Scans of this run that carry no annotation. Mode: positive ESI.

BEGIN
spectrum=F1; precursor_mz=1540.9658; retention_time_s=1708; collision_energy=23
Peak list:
151.8853 = 80
161.3587 = 82
179.2705 = 82
185.0187 = 80
203.5257 = 97
269.4849 = 82
278.1107 = 76
278.8913 = 77
284.7416 = 88
287.5876 = 73
476.4909 = 77
478.9678 = 86
716.6558 = 95
785.8503 = 87
904.7118 = 95
927.4598 = 93
933.5098 = 78
1221.7742 = 88
1478.5688 = 100
END

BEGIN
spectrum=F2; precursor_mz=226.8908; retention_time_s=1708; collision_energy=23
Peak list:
108.9311 = 91
113.0041 = 90
180.0521 = 100
182.2285 = 98
186.8152 = 84
END

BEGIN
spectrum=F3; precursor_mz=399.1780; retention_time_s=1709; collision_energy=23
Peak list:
157.9499 = 2
202.0657 = 5
298.1681 = 2
378.7585 = 2
399.1777 = 100
END

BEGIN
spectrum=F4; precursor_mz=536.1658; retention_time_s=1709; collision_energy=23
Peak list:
96.0322 = 31
202.0658 = 59
281.0501 = 40
299.0620 = 100
415.0367 = 73
462.9072 = 27
503.1071 = 36
END

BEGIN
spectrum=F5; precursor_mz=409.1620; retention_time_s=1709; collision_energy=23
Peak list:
70.0725 = 34
105.8471 = 32
121.0177 = 32
144.8573 = 30
175.0240 = 27
179.2180 = 35
318.7935 = 34
409.1624 = 100
END

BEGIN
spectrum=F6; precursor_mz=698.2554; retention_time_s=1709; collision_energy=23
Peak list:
83.8978 = 88
86.9355 = 83
111.8969 = 81
117.8883 = 84
167.9767 = 78
247.8817 = 85
433.7674 = 100
605.8763 = 84
END

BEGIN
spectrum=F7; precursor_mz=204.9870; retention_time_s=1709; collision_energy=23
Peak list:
88.9780 = 17
113.8400 = 12
129.8790 = 12
200.2004 = 12
202.0656 = 26
204.9869 = 100
END

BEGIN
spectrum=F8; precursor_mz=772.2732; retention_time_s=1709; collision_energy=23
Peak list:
80.9481 = 100
128.0023 = 78
233.2240 = 75
255.0882 = 71
332.8017 = 64
399.8799 = 66
476.4578 = 80
495.8858 = 99
764.0170 = 76
END

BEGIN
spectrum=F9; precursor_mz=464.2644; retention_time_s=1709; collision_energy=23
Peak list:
136.1032 = 91
161.9532 = 100
211.8830 = 89
439.1963 = 90
END

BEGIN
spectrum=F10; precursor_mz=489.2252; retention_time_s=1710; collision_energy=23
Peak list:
165.1992 = 10
172.9642 = 9
230.7536 = 10
380.3599 = 11
418.9958 = 18
423.8445 = 11
453.0706 = 14
489.2259 = 100
END

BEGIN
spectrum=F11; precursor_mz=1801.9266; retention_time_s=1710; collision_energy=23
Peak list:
152.1824 = 49
202.0891 = 100
205.5248 = 49
229.2599 = 53
379.3355 = 50
390.4630 = 48
471.0371 = 61
496.3955 = 55
695.8792 = 60
1004.2614 = 55
1297.6715 = 58
1320.0496 = 63
1495.4716 = 55
1528.2408 = 57
END

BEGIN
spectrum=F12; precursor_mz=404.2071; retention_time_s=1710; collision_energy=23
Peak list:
50.3378 = 75
50.7511 = 83
88.7942 = 100
98.2162 = 82
105.7662 = 86
133.1721 = 76
154.7400 = 87
229.6303 = 89
290.7793 = 81
END

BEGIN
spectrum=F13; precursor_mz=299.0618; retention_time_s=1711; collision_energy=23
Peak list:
91.9686 = 100
254.0318 = 91
271.9105 = 96
END

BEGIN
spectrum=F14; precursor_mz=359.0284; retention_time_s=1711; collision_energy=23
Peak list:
107.1473 = 63
129.0793 = 51
202.0657 = 100
359.0299 = 66
END

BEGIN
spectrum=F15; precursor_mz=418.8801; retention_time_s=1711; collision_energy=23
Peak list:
105.8589 = 100
118.0037 = 89
143.0037 = 97
232.1945 = 93
END

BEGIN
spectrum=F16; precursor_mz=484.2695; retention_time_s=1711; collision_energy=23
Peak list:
61.9483 = 74
120.1411 = 80
182.0400 = 80
275.7186 = 86
374.1902 = 100
END

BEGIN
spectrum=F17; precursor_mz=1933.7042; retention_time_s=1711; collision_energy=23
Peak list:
173.4517 = 93
229.6619 = 93
331.3628 = 100
761.5010 = 98
END

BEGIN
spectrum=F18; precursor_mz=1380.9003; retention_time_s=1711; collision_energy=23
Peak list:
251.1593 = 76
309.2925 = 81
397.8888 = 74
422.0881 = 75
572.1230 = 76
587.9717 = 74
1223.7726 = 100
1305.1368 = 84
END

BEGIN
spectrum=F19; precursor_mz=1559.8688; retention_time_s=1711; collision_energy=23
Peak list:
161.0317 = 64
183.5218 = 63
185.0989 = 58
187.2724 = 56
188.5830 = 60
202.0889 = 100
391.7021 = 62
415.1235 = 60
425.0494 = 61
543.1313 = 63
784.5540 = 59
787.6379 = 60
END

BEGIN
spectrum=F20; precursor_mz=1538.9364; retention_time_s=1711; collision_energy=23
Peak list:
153.9334 = 77
165.7195 = 89
167.1786 = 88
187.2866 = 81
193.4201 = 82
240.2553 = 77
274.1577 = 77
324.3725 = 83
347.9674 = 81
361.6918 = 80
371.6903 = 80
688.5798 = 92
757.5502 = 100
1016.7014 = 83
1132.3317 = 87
END

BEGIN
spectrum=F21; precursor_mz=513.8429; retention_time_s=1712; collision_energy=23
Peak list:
80.0244 = 82
107.1033 = 91
114.1041 = 100
292.9194 = 81
END

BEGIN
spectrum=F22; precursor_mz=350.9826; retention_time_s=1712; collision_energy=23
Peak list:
70.0832 = 42
90.9766 = 78
99.9341 = 42
105.1215 = 43
116.0686 = 43
220.9347 = 54
282.2192 = 53
282.9049 = 100
END

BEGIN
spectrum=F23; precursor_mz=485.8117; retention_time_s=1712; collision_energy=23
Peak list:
61.4285 = 100
68.2299 = 73
97.7573 = 81
112.0694 = 68
154.4138 = 75
213.3774 = 71
256.3714 = 69
435.3417 = 79
END

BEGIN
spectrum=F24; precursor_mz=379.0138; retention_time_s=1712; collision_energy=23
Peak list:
55.9545 = 93
70.0402 = 77
128.0675 = 77
165.9053 = 84
165.9745 = 88
185.1553 = 76
220.0427 = 100
257.8228 = 82
278.1021 = 88
323.0272 = 81
END

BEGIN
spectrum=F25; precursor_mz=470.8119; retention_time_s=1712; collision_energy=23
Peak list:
56.4107 = 64
64.4554 = 71
71.4073 = 68
79.2474 = 79
113.7634 = 66
114.7729 = 78
155.6399 = 72
201.8532 = 66
290.7702 = 81
293.4780 = 100
END

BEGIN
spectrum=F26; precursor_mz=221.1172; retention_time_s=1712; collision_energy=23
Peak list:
58.0859 = 11
68.9838 = 12
86.0607 = 13
90.9766 = 45
103.8652 = 12
118.1534 = 10
145.8949 = 9
158.8128 = 10
181.9947 = 13
202.8746 = 10
216.8174 = 11
221.1170 = 100
END

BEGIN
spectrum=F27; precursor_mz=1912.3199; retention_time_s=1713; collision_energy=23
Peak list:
173.7414 = 71
183.5907 = 71
270.1974 = 73
329.1694 = 93
335.8006 = 91
465.7876 = 100
472.2727 = 69
649.0920 = 82
1336.4529 = 93
1511.9988 = 97
END

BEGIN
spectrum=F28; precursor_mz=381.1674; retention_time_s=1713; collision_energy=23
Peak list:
113.0067 = 7
121.9318 = 8
202.0657 = 16
259.0128 = 8
334.1175 = 9
381.1671 = 100
END

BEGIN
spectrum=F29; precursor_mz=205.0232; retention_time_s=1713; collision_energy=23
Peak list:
82.8882 = 10
88.9783 = 17
205.0230 = 100
END

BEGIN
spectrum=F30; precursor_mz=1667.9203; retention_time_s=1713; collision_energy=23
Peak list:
235.0818 = 75
478.8301 = 79
597.7139 = 81
627.0383 = 100
707.8335 = 80
826.5106 = 73
878.9380 = 74
1180.0955 = 82
END

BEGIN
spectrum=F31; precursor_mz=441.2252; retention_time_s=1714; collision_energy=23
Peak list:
145.0190 = 6
156.1236 = 5
441.2249 = 100
END

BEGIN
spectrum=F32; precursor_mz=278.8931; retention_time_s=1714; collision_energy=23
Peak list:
56.9064 = 94
71.9053 = 100
85.8729 = 89
END

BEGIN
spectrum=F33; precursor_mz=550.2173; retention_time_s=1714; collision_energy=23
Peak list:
60.1100 = 45
61.6858 = 43
64.4601 = 51
75.2627 = 43
80.2389 = 41
187.6986 = 53
192.0245 = 46
202.0657 = 100
207.7304 = 47
312.0071 = 40
END

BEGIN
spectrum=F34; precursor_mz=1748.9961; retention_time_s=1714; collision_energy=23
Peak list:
172.2811 = 84
204.7487 = 80
229.2682 = 84
246.1733 = 76
522.4034 = 90
860.2767 = 78
1072.1427 = 94
1085.0514 = 82
1235.3483 = 87
1370.1378 = 100
1395.9003 = 87
1496.1371 = 92
END

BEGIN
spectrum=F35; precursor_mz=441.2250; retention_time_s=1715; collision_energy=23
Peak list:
55.4388 = 87
55.8608 = 78
56.0544 = 96
114.7412 = 100
131.9584 = 91
145.1356 = 98
END

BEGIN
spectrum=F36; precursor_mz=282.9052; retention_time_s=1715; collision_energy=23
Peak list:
69.8839 = 68
80.0783 = 78
216.2480 = 100
221.1415 = 78
222.7489 = 81
END

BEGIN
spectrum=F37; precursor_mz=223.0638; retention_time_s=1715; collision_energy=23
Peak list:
50.9750 = 16
69.9277 = 16
78.0056 = 19
84.9758 = 17
147.9929 = 15
207.0320 = 20
208.9372 = 17
223.0635 = 100
END

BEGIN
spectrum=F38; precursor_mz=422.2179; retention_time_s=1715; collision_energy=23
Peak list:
160.2024 = 58
185.9473 = 60
202.0658 = 100
257.8416 = 62
END

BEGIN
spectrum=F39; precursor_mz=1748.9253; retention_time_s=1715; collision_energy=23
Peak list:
163.7400 = 60
165.6208 = 70
202.0889 = 100
467.6190 = 63
505.4949 = 60
948.0639 = 71
968.3407 = 64
END

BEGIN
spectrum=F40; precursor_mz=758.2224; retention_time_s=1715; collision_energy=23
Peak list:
80.9481 = 5
167.0556 = 12
180.0915 = 4
197.8661 = 5
221.0845 = 10
225.0429 = 8
239.0951 = 17
281.0504 = 28
295.1037 = 11
299.0617 = 100
325.1116 = 5
341.0168 = 5
355.0695 = 43
359.0288 = 37
415.0354 = 40
429.0886 = 67
500.5560 = 5
503.1063 = 56
758.2239 = 7
END

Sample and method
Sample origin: Homo sapiens
MS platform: Thermo Orbitrap Exploris 240
Treatment: mock infection
Strain: HFF-hTERT fibroblasts
Material: cultured fibroblast cells
Time: 24 hours post infection
Run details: sample source: Primary human fibroblast cells (HFF); infection status: Uninfected
Title: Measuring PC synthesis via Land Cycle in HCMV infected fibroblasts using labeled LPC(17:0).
